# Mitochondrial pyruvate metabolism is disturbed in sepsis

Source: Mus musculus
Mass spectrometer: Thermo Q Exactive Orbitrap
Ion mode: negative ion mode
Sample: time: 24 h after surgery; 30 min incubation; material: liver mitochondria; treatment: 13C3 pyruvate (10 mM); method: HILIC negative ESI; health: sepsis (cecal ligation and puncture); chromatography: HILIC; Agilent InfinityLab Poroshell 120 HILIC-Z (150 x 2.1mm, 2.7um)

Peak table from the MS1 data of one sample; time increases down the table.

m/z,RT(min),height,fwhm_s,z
236.970,3.31,7.1e6,13,-
217.002,3.31,2.3e6,163,-
271.939,3.31,1.4e6,128,1
208.069,3.31,9.4e5,17,-
220.959,3.31,6.8e5,159,-
210.060,3.32,7.0e6,22,-
161.045,3.32,4.5e6,6,-
155.001,3.32,2.9e6,96,-
221.957,3.32,1.7e6,143,1
236.970,3.37,6.6e6,7,-
116.928,3.37,6.2e6,21,-
161.045,3.38,4.5e6,7,-
141.017,3.46,8.9e6,9,-
208.059,3.51,9.4e5,16,-
234.975,3.52,1.6e7,4,-
212.074,3.53,1.4e7,21,-
208.069,3.56,8.8e5,8,-
234.975,3.61,1.4e7,5,-
141.017,3.67,9.6e6,16,-
116.928,3.67,6.5e6,9,-
236.970,3.67,6.2e6,13,-
161.045,3.67,4.6e6,13,-
115.921,3.67,3.1e6,29,-
101.024,3.67,2.8e6,73,-
113.024,3.67,2.2e6,98,-
119.035,3.67,1.8e6,6,-
208.060,3.71,1.1e6,19,-
212.074,3.78,1.5e7,13,-
116.928,3.80,6.2e6,9,-
316.977,3.83,8.9e5,158,-
161.045,3.84,4.2e6,3,-
236.970,3.86,5.9e6,5,-
115.920,3.86,3.3e6,43,-
155.001,3.88,2.9e6,45,-
127.001,3.88,1.1e6,112,-
234.975,3.94,1.5e7,2,-
236.970,3.94,5.9e6,2,-
117.928,3.94,8.1e5,168,-
317.974,3.95,1.5e6,154,-
234.975,3.97,1.4e7,5,-
161.045,3.99,4.5e6,11,-
208.059,4.02,1.2e6,19,-
234.975,4.05,1.5e7,12,-
236.970,4.05,6.0e6,12,-
141.017,4.06,1.0e7,6,-
141.017,4.14,9.5e6,12,-
307.988,4.15,4.0e6,9,-
79.956,4.15,5.9e5,14,-
307.988,4.23,5.6e6,5,-
234.975,4.28,1.5e7,34,-
236.970,4.28,5.5e6,8,-
161.045,4.28,4.5e6,16,-
119.035,4.29,2.1e6,45,-
211.063,4.29,1.2e6,14,-
155.001,4.34,2.4e6,7,-
79.957,4.38,5.7e6,18,-
156.103,4.38,2.9e6,157,-
114.056,4.38,2.2e6,75,-
267.072,4.40,1.9e6,77,1
476.144,4.44,5.9e5,23,-
235.973,4.45,1.2e7,22,-
208.052,4.46,5.0e5,4,-
307.988,4.50,1.0e7,17,-
146.024,4.51,9.4e5,181,-
208.033,4.52,5.3e5,8,-
156.103,4.53,2.5e6,4,-
161.045,4.57,4.4e6,29,-
101.024,4.57,2.6e6,24,-
131.035,4.57,1.4e6,18,-
79.957,4.58,7.1e6,11,-
114.056,4.61,2.4e6,11,-
155.001,4.61,2.3e6,25,-
75.009,4.61,1.5e6,28,-
290.066,4.63,5.1e6,40,-
89.024,4.65,1.2e6,18,-
79.957,4.66,7.9e6,9,-
156.103,4.67,2.9e6,6,-
114.056,4.67,2.2e6,2,-
156.012,4.67,1.9e6,175,-
236.970,4.69,4.4e6,6,-
94.030,4.71,1.5e6,3,-
210.068,4.72,5.0e6,3,-
114.056,4.75,2.1e6,5,-
94.030,4.75,1.4e6,6,-
211.063,4.76,2.4e6,28,-
89.024,4.76,1.1e6,15,-
307.988,4.77,1.4e7,15,-
93.972,4.77,5.1e5,9,-
79.957,4.79,8.8e6,2,-
235.972,4.80,8.6e6,2,-
156.012,4.80,1.5e6,2,-
307.988,4.82,1.5e7,3,-
385.022,4.84,3.0e6,93,-
114.056,4.84,1.9e6,6,-
79.957,4.85,1.3e7,2,-
235.973,4.85,8.5e6,5,-
234.975,4.85,8.0e6,8,-
116.928,4.85,3.4e6,13,-
209.062,4.85,2.8e6,61,-
115.920,4.85,1.1e6,24,-
208.034,4.86,5.6e5,9,-
156.012,4.87,1.8e6,4,-
208.077,4.87,5.3e5,6,-
323.983,4.87,5.3e5,76,-
79.957,4.88,1.2e7,7,-
121.029,4.88,1.3e6,7,-
207.984,4.88,7.1e5,6,-
155.001,4.90,1.4e6,3,-
417.120,4.90,6.3e5,10,-
94.030,4.91,1.3e6,6,-
103.040,4.91,1.2e6,4,-
121.029,4.91,1.1e6,2,-
113.024,4.92,1.9e6,4,-
211.063,4.94,3.0e6,10,-
161.045,4.95,4.1e6,5,-
101.024,4.95,2.4e6,8,-
155.001,4.95,1.5e6,3,-
94.030,4.95,1.4e6,13,-
420.134,4.95,1.3e6,53,-
440.121,4.95,8.5e5,70,-
616.329,4.95,6.3e5,61,-
156.012,4.96,1.7e6,6,1
131.035,4.96,1.5e6,15,-
122.024,4.96,1.2e6,9,-
417.120,4.97,7.0e5,11,-
119.035,4.99,2.3e6,47,-
419.139,4.99,1.6e6,53,-
103.040,4.99,1.3e6,17,-
101.024,5.00,2.1e6,4,-
113.024,5.00,1.9e6,6,-
75.009,5.00,1.5e6,19,-
93.972,5.01,6.6e5,13,-
140.108,5.02,1.5e6,107,-
548.283,5.02,6.1e5,47,-
418.138,5.03,1.3e7,54,-
439.117,5.03,5.6e6,76,-
161.045,5.03,4.1e6,6,-
121.029,5.03,1.3e6,8,-
683.125,5.03,1.2e6,69,1
122.024,5.03,1.1e6,6,-
534.074,5.03,8.0e5,70,-
209.073,5.03,5.0e5,3,-
211.071,5.04,7.5e5,30,-
155.001,5.05,1.5e6,5,-
101.024,5.06,2.1e6,2,-
208.090,5.06,5.5e5,5,-
207.983,5.06,5.3e5,7,-
114.056,5.07,2.5e6,7,-
131.035,5.07,1.4e6,8,-
143.035,5.07,9.8e5,17,-
208.070,5.09,5.5e6,8,-
113.024,5.09,1.9e6,6,-
121.029,5.09,1.2e6,5,-
309.984,5.09,7.0e5,60,-
101.024,5.10,2.2e6,3,-
134.894,5.10,9.0e5,32,-
417.122,5.10,6.8e5,12,-
79.957,5.11,1.4e7,13,-
114.056,5.11,2.2e6,3,-
156.012,5.12,1.7e6,9,-
306.040,5.13,1.7e6,74,1
206.049,5.13,7.2e5,51,-
234.975,5.14,7.9e6,6,-
419.131,5.14,7.8e6,54,-
546.288,5.14,6.4e6,50,-
305.994,5.14,9.9e5,69,-
122.024,5.15,1.4e6,6,1
79.957,5.15,1.4e7,6,-
156.103,5.15,3.3e6,34,-
114.056,5.15,2.5e6,9,-
93.972,5.15,7.5e5,3,-
222.043,5.15,6.6e5,57,-
113.024,5.18,1.9e6,7,-
682.127,5.18,8.1e5,47,-
134.894,5.19,9.2e5,7,-
417.121,5.19,6.5e5,16,-
211.071,5.19,6.0e5,31,-
234.975,5.22,8.1e6,10,-
164.071,5.22,8.4e5,47,-
441.113,5.22,5.3e5,64,-
208.069,5.23,5.9e6,41,-
547.291,5.23,1.7e6,50,-
122.024,5.23,1.2e6,7,1
89.024,5.23,1.2e6,10,-
208.096,5.23,9.5e5,7,-
208.473,5.23,5.2e5,3,-
207.985,5.24,7.4e5,5,-
235.972,5.25,6.9e6,2,-
113.024,5.26,1.7e6,2,-
101.024,5.28,2.3e6,10,-
75.009,5.28,1.4e6,19,-
103.040,5.28,1.2e6,5,-
79.957,5.29,1.1e7,3,-
113.024,5.29,1.9e6,3,-
131.035,5.29,1.5e6,10,-
208.094,5.29,6.6e5,5,-
207.985,5.29,5.7e5,4,-
156.103,5.31,3.1e6,6,-
211.063,5.31,3.0e6,25,-
114.056,5.31,2.5e6,4,-
